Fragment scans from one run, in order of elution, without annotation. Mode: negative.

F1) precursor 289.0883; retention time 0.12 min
61.991:100 76.968:8 94.924:8 108.018:8 118.928:15 119.945:8 146.963:15 151.028:8 153.022:8 171.132:8 207.113:8 211.048:15 212.043:15 212.062:15 233.101:15 259.067:8 289.090:96

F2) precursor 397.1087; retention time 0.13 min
59.016:53 61.987:32 96.962:21 108.021:21 119.949:21 123.089:11 157.120:11 232.919:11 236.903:21 254.902:32 254.913:72 271.014:11 296.851:11 297.134:11 304.067:11 312.160:11 313.104:11 313.124:21 325.122:11 327.096:11 337.077:11 339.198:11 341.090:21 341.108:42 342.074:11 353.100:11 353.129:11 368.089:11 369.104:100 370.114:11

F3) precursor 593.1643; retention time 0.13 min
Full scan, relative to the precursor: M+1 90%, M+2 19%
61.987:11 119.949:11 146.966:100 206.929:11 231.933:32 231.953:21 320.836:11 322.820:11 338.862:11 341.126:11 347.860:11 391.856:11 397.097:21 397.226:11 499.112:11 500.108:11 533.120:11

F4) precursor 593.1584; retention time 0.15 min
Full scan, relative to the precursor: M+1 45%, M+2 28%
61.985:1 119.943:1 121.941:1 146.949:1 146.970:9 204.924:1 206.917:1 220.941:1 231.942:4 231.959:1 288.894:1 289.898:1 304.678:1 322.833:1 338.807:1 338.880:1 347.839:1 349.831:1 349.857:1 407.822:1 499.106:1 500.127:1 519.158:1 533.156:1 591.279:1 591.306:1 593.156:100

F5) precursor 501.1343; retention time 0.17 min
59.016:67 61.992:33 108.018:33 141.018:67 146.966:100 249.083:33 253.126:33 266.800:33 277.083:67 304.072:33 305.058:33 305.085:100 315.036:33 337.226:33 337.242:33 358.879:67 358.887:33 418.976:33 473.122:33 483.147:33 499.561:67

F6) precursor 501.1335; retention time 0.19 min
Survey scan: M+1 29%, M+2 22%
59.011:1 61.988:1 89.025:1 92.929:1 116.972:3 119.946:2 121.946:1 141.015:2 146.966:4 160.929:1 194.943:1 195.057:1 239.118:1 255.223:1 255.236:1 258.922:1 276.940:2 336.855:1 337.226:1 358.879:3 358.933:1 384.883:1 421.017:1 441.244:1 473.131:1 483.150:1 499.548:1 501.126:100

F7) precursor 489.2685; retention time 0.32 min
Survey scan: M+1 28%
205.162:2 283.112:100 284.109:3

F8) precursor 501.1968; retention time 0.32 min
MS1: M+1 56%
61.987:13 141.010:13 179.067:13 221.079:13 268.952:13 283.110:100 337.226:13 471.149:24 472.150:13 489.245:83 490.265:13 499.564:13

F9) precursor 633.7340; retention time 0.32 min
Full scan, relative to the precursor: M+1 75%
61.985:11 119.943:11 146.961:20 204.920:11 206.919:11 221.083:11 320.836:11 347.849:11 447.817:11 501.129:20 501.195:100 502.193:31

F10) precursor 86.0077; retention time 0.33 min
40.010:100 86.005:33

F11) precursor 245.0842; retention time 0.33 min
43.001:16 115.024:100 115.041:79 116.923:16 174.964:16 213.060:16 245.083:16

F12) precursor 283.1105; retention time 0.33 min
59.014:2 61.987:2 115.013:2 115.022:2 267.071:8 268.082:4 283.112:100

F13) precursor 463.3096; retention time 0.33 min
146.964:19 179.039:19 207.064:9 221.069:9 221.083:9 235.098:47 235.114:9 267.080:19 268.082:19 283.108:100 283.250:9

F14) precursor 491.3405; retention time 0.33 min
146.963:3 235.103:9 283.110:100 284.111:13 285.116:7 489.257:16

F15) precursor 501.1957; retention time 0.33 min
221.086:6 235.092:6 283.110:36 284.104:9 284.125:3 285.109:9 285.118:6 472.153:3 473.140:3 489.251:6 489.276:6 491.254:9 501.189:100

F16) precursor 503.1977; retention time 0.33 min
61.985:8 146.970:23 283.089:8 285.116:15 485.126:8 501.189:100

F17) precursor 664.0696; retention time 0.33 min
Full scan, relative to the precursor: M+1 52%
146.968:3 503.182:9 649.092:3 649.117:6 664.070:100

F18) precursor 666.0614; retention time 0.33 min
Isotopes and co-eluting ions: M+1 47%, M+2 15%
663.990:1 664.048:1 664.077:1 666.052:100

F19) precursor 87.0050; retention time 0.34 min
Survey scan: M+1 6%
43.018:33 87.008:100

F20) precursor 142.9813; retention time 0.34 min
59.016:100 70.996:100 83.929:50

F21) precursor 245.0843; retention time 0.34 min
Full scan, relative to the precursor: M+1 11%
42.998:15 59.015:8 85.061:4 92.029:4 115.021:100 115.036:34 116.928:4 123.031:4 123.048:15 150.017:4 150.064:4 150.076:4 163.108:4 164.952:4 165.044:4 165.053:4 173.057:4 245.083:11

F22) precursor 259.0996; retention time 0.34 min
42.995:3 43.000:3 63.942:3 79.960:3 83.047:3 92.027:3 94.978:10 114.024:3 115.021:100 129.055:23 143.064:3 180.001:7 187.069:3 245.085:3 259.101:10

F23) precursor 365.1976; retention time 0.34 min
59.015:11 61.988:16 96.959:11 119.952:5 146.961:5 181.087:11 207.060:5 219.149:5 225.075:27 268.084:11 283.112:100 283.264:11 283.278:11

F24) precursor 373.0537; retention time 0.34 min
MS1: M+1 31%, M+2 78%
59.014:42 61.990:14 118.925:14 225.073:28 283.098:28 283.112:28 293.139:28 343.005:100 344.010:28

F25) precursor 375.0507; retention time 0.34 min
59.013:24 61.990:49 119.943:12 146.968:80 176.923:12 194.936:24 343.000:12 344.983:24 345.004:36 345.996:12 373.048:49 375.048:100

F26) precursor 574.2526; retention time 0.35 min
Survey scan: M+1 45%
283.112:100 284.104:3 368.079:6 489.260:11

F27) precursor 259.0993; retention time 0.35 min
43.001:12 61.985:6 63.945:29 76.968:12 79.957:17 83.051:6 94.978:17 115.018:100 121.024:12 121.030:12 121.066:6 129.054:29 143.906:17 157.116:12 164.046:6 164.078:6 177.089:12 177.102:12 179.998:29 180.009:6 187.083:6 201.017:6 223.022:12 223.031:6 227.069:6 239.055:6 259.096:12

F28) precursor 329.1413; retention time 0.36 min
61.986:25 79.957:75 187.010:50 234.055:25 234.070:50 234.154:100 249.023:50 249.182:75

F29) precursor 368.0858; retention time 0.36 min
61.987:23 79.952:11 79.957:11 93.033:34 156.989:11 201.021:11 270.064:11 271.067:23 271.079:57 273.091:23 283.112:100 289.068:11 289.090:23 353.050:94 353.195:11

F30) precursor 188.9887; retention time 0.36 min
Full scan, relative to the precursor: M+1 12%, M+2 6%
79.957:10 81.952:5 107.050:100 108.027:3 109.029:62 109.051:3 115.022:16 117.029:2 187.044:3

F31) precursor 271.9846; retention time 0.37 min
63.947:5 71.015:5 72.975:3 79.960:30 80.965:11 107.050:94 115.021:5 141.996:3 179.990:3 187.006:100 187.046:6

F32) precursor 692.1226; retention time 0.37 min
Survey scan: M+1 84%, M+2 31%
61.991:2 80.968:16 187.000:2 337.201:7 421.225:9 421.248:4 421.297:4 489.263:2 648.137:2 689.950:2 692.118:100

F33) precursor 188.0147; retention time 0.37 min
43.000:36 71.014:3 79.957:15 80.969:3 93.033:19 107.048:9 108.052:98 114.027:3 115.021:100 116.025:91

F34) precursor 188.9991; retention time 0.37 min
43.000:5 45.003:3 79.957:14 81.953:12 105.033:4 106.038:3 107.050:100 108.019:3 108.053:18 109.029:93 109.060:5 114.027:3 115.024:44 116.024:21 117.023:64

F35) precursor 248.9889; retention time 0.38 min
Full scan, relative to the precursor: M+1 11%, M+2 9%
79.960:8 96.965:2 106.041:4 110.991:9 115.021:4 121.027:5 121.069:27 138.983:39 152.999:2 154.009:100 169.030:31 169.071:5

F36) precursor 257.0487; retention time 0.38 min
79.957:29 80.963:6 110.990:2 119.048:2 121.027:79 138.990:8 152.996:2 154.009:17 169.034:8 169.060:2 169.071:2 169.162:2 176.942:2 177.089:100 178.085:2 200.975:2 213.140:2

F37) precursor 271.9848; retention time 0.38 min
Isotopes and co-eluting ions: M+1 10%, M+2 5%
61.987:3 71.014:3 72.974:3 79.957:27 80.965:10 94.924:3 96.962:5 106.040:3 107.049:100 115.019:16 121.029:8 177.091:34 187.008:75 187.040:71 192.074:3 257.044:5

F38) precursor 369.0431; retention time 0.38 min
59.011:3 79.955:8 93.034:8 93.041:3 96.962:21 109.028:17 172.990:6 187.044:3 241.043:3 241.061:3 270.071:6 271.079:32 272.079:3 284.109:3 289.085:91 293.168:3 309.178:6 311.177:6 321.121:3 321.211:100 369.042:26

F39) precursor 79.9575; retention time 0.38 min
63.967:100 79.960:100

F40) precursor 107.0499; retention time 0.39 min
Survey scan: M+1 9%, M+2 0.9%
92.026:100

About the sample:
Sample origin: Homo sapiens
Acquired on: ABI Sciex 6600 TripleTOF
Strain: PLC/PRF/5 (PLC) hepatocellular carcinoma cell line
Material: Cultured cells
Genotype: circLARP2 knockout
This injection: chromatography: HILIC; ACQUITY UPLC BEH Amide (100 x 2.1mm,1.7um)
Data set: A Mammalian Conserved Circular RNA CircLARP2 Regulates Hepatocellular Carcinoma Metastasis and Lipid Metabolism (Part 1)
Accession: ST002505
